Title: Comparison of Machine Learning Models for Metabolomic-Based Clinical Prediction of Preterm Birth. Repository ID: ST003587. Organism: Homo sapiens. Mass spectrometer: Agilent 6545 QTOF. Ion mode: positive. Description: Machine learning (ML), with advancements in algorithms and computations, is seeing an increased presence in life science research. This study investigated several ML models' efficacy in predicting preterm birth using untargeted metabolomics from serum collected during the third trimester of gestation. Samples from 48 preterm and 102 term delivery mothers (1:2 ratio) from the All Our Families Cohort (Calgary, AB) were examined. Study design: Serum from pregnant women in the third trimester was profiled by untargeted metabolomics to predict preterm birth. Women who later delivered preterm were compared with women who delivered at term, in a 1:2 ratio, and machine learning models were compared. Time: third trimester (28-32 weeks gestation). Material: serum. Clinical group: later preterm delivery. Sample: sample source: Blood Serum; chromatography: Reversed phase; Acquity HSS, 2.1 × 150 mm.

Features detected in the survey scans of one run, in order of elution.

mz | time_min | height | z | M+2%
212.999 | 1.24 | 3.8e2 | - | -
224.089 | 1.24 | 3.7e2 | - | -
95.049 | 1.24 | 2.2e3 | - | -
190.107 | 1.24 | 1.9e3 | - | -
186.112 | 1.24 | 1.7e3 | - | -
302.120 | 1.24 | 1.6e3 | - | -
176.091 | 1.24 | 1.5e3 | - | -
311.195 | 1.24 | 1.4e3 | 1 | -
344.132 | 1.24 | 1.3e3 | - | -
199.114 | 1.24 | 1.2e3 | - | -
148.097 | 1.24 | 1.2e3 | - | -
247.078 | 1.24 | 1.1e3 | 1 | -
123.116 | 1.24 | 1.1e3 | - | -
328.222 | 1.24 | 9.9e2 | - | -
298.182 | 1.24 | 9.5e2 | - | -
295.066 | 1.24 | 9.0e2 | - | -
439.328 | 1.24 | 8.7e2 | - | -
100.075 | 1.24 | 8.4e2 | - | -
318.078 | 1.24 | 7.8e2 | - | -
152.031 | 1.24 | 7.7e2 | - | -
176.549 | 1.24 | 6.7e2 | - | -
287.650 | 1.24 | 6.6e2 | 2 | -
185.165 | 1.24 | 6.5e2 | - | -
216.097 | 1.24 | 5.8e2 | - | -
365.299 | 1.24 | 5.6e2 | - | -
323.169 | 1.24 | 5.4e2 | - | -
260.043 | 1.24 | 5.2e2 | - | -
146.092 | 1.24 | 5.1e2 | - | -
254.124 | 1.24 | 4.8e2 | - | -
226.107 | 1.24 | 4.8e2 | - | -
230.064 | 1.24 | 4.8e2 | - | -
244.123 | 1.24 | 4.4e2 | - | -
293.170 | 1.24 | 4.4e2 | - | -
233.981 | 1.24 | 4.3e2 | - | -
303.030 | 1.24 | 4.3e2 | - | -
312.110 | 1.24 | 4.2e2 | - | -
227.175 | 1.24 | 4.1e2 | - | -
114.055 | 1.24 | 3.7e2 | - | -
201.123 | 1.24 | 3.7e2 | - | -
140.143 | 1.24 | 3.6e2 | - | -
245.150 | 1.24 | 3.6e2 | - | -
179.118 | 1.24 | 3.6e2 | - | -
247.129 | 1.24 | 3.5e2 | - | -
147.043 | 1.25 | 2.3e3 | - | -
174.113 | 1.25 | 2.3e3 | - | -
218.174 | 1.25 | 2.2e3 | - | -
91.054 | 1.25 | 2.2e3 | - | -
269.087 | 1.25 | 1.9e3 | - | -
395.302 | 1.25 | 1.8e3 | 1 | 28
180.101 | 1.25 | 1.8e3 | - | -
144.102 | 1.25 | 1.6e3 | - | -
153.065 | 1.25 | 1.5e3 | - | -
204.063 | 1.25 | 1.2e3 | - | -
217.067 | 1.25 | 1.2e3 | - | -
184.096 | 1.25 | 1.2e3 | - | -
318.118 | 1.25 | 1.2e3 | - | -
174.992 | 1.25 | 1.1e3 | - | -
153.040 | 1.25 | 1.1e3 | - | -
160.107 | 1.25 | 9.9e2 | - | -
284.098 | 1.25 | 9.9e2 | - | -
104.053 | 1.25 | 9.6e2 | - | -
138.091 | 1.25 | 9.4e2 | - | -
125.071 | 1.25 | 9.4e2 | - | -
128.070 | 1.25 | 9.1e2 | - | -
268.139 | 1.25 | 9.1e2 | - | -
149.080 | 1.25 | 8.9e2 | - | -
172.169 | 1.25 | 8.7e2 | - | -
204.159 | 1.25 | 8.6e2 | - | -
166.085 | 1.25 | 8.2e2 | - | -
124.086 | 1.25 | 8.1e2 | - | -
146.117 | 1.25 | 7.1e2 | - | -
299.195 | 1.25 | 7.0e2 | - | -
139.075 | 1.25 | 6.6e2 | - | -
116.106 | 1.25 | 6.2e2 | - | -
170.118 | 1.25 | 5.9e2 | - | -
307.186 | 1.25 | 5.9e2 | - | -
219.097 | 1.25 | 5.5e2 | - | -
230.139 | 1.25 | 5.2e2 | - | -
365.140 | 1.25 | 5.2e2 | - | -
200.127 | 1.25 | 5.2e2 | - | -
293.242 | 1.25 | 5.1e2 | - | -
351.276 | 1.25 | 5.1e2 | - | -
124.508 | 1.25 | 4.9e2 | - | -
205.068 | 1.25 | 4.9e2 | - | -
89.070 | 1.25 | 4.9e2 | - | -
214.107 | 1.25 | 4.8e2 | - | -
200.090 | 1.25 | 4.8e2 | - | -
310.221 | 1.25 | 4.5e2 | - | -
326.121 | 1.25 | 4.5e2 | - | -
172.096 | 1.25 | 4.5e2 | - | -
126.054 | 1.25 | 4.3e2 | - | -
188.092 | 1.25 | 4.2e2 | - | -
190.143 | 1.25 | 4.0e2 | - | -
232.118 | 1.25 | 3.8e2 | - | -
115.075 | 1.25 | 3.7e2 | - | -
200.164 | 1.25 | 1.7e3 | - | -
241.154 | 1.25 | 1.4e3 | - | -
236.999 | 1.25 | 1.2e3 | - | -
172.133 | 1.25 | 1.1e3 | - | -
337.145 | 1.25 | 9.9e2 | - | -
246.206 | 1.25 | 9.8e2 | - | -
134.117 | 1.25 | 8.7e2 | - | -
218.104 | 1.25 | 8.0e2 | - | -
198.148 | 1.25 | 7.4e2 | - | -
273.094 | 1.25 | 7.4e2 | - | -
204.124 | 1.25 | 6.8e2 | - | -
216.122 | 1.25 | 6.7e2 | - | -
225.159 | 1.25 | 6.0e2 | - | -
84.044 | 1.25 | 5.6e2 | - | -
152.106 | 1.25 | 5.5e2 | - | -
213.037 | 1.25 | 5.3e2 | - | -
242.100 | 1.25 | 4.8e2 | - | -
258.132 | 1.25 | 4.5e2 | - | -
326.242 | 1.25 | 4.4e2 | - | -
191.021 | 1.25 | 4.1e2 | - | -
235.997 | 1.25 | 3.8e2 | - | -
316.136 | 1.26 | 1.7e3 | - | -
198.112 | 1.26 | 1.7e3 | - | -
269.185 | 1.26 | 1.4e3 | - | -
159.063 | 1.26 | 1.1e3 | - | -
154.085 | 1.26 | 6.7e2 | - | -
323.028 | 1.26 | 6.5e2 | - | -
260.112 | 1.26 | 5.9e2 | - | -
212.128 | 1.26 | 5.5e2 | - | -
142.122 | 1.26 | 5.2e2 | - | -
259.128 | 1.26 | 4.2e2 | - | -
110.070 | 1.26 | 4.1e2 | - | -
240.084 | 1.27 | 9.4e2 | - | -
224.127 | 1.27 | 8.4e2 | - | -
327.190 | 1.27 | 6.3e2 | - | -
184.057 | 1.27 | 5.9e2 | - | -
233.032 | 1.27 | 5.7e2 | - | -
305.119 | 1.27 | 5.6e2 | - | -
315.001 | 1.27 | 4.1e2 | - | -
176.128 | 1.27 | 3.7e2 | - | -
98.096 | 1.27 | 3.6e2 | - | -
140.040 | 1.27 | 1.8e3 | - | -
214.068 | 1.27 | 1.1e3 | - | -
243.083 | 1.27 | 8.0e2 | - | -
320.157 | 1.28 | 2.1e3 | 1 | -
162.017 | 1.28 | 7.1e2 | - | -
210.111 | 1.28 | 6.3e2 | - | -
172.040 | 1.28 | 5.4e2 | - | -
176.065 | 1.28 | 4.6e2 | - | -
199.076 | 1.28 | 3.9e2 | - | -
158.092 | 1.28 | 3.6e2 | - | -
226.068 | 1.28 | 4.5e2 | - | -
313.080 | 1.29 | 1.1e3 | - | -
143.032 | 1.29 | 9.1e2 | - | -
209.089 | 1.29 | 6.7e2 | - | -
333.046 | 1.29 | 5.0e2 | - | -
233.099 | 1.29 | 9.2e2 | - | -
186.074 | 1.29 | 8.7e2 | - | -
207.044 | 1.29 | 3.9e2 | - | -
240.999 | 1.29 | 3.6e2 | - | -
154.047 | 1.30 | 2.1e3 | - | -
228.084 | 1.30 | 1.3e3 | - | -
153.013 | 1.30 | 4.4e2 | - | -
112.111 | 1.30 | 4.4e2 | - | -
275.109 | 1.30 | 5.2e2 | - | -
174.016 | 1.30 | 4.7e2 | - | -
216.028 | 1.30 | 4.4e2 | - | -
149.012 | 1.31 | 3.4e2 | - | -
215.053 | 1.32 | 1.5e3 | - | -
112.530 | 1.32 | 1.2e3 | - | -
337.041 | 1.32 | 1.1e3 | - | -
201.073 | 1.32 | 8.4e2 | - | -
357.006 | 1.32 | 5.0e2 | - | -
203.088 | 1.32 | 8.8e2 | - | -
217.103 | 1.33 | 1.1e3 | - | -
199.058 | 1.33 | 2.0e3 | - | -
154.123 | 1.33 | 4.9e2 | - | -
117.054 | 1.34 | 8.4e2 | - | -
311.065 | 1.34 | 5.6e2 | - | -
156.036 | 1.34 | 4.3e2 | - | -
131.001 | 1.35 | 1.9e3 | - | -
215.089 | 1.35 | 1.1e3 | - | -
219.017 | 1.35 | 8.7e2 | - | -
133.535 | 1.35 | 4.7e2 | - | -
114.025 | 1.35 | 5.9e2 | - | -
107.523 | 1.35 | 5.8e2 | - | -
98.059 | 1.36 | 4.2e2 | - | -
88.510 | 1.36 | 3.5e2 | - | -
90.091 | 1.37 | 4.1e2 | - | -
81.009 | 1.37 | 4.2e2 | - | -
211.068 | 1.37 | 3.4e2 | - | -
213.092 | 1.38 | 6.0e2 | - | -
77.513 | 1.38 | 6.0e2 | - | -
210.073 | 1.38 | 4.1e2 | - | -
94.504 | 1.38 | 1.5e3 | - | -
85.498 | 1.39 | 5.7e2 | - | -
146.973 | 1.39 | 4.9e2 | - | -
182.984 | 1.40 | 3.4e2 | - | -
104.039 | 1.40 | 4.2e2 | - | -
286.044 | 1.43 | 5.1e2 | - | -
232.026 | 1.43 | 3.5e2 | - | -
249.028 | 1.43 | 6.2e2 | - | -
354.142 | 1.43 | 3.9e2 | - | -
89.940 | 1.43 | 3.8e2 | - | -
262.096 | 1.44 | 6.5e2 | - | -
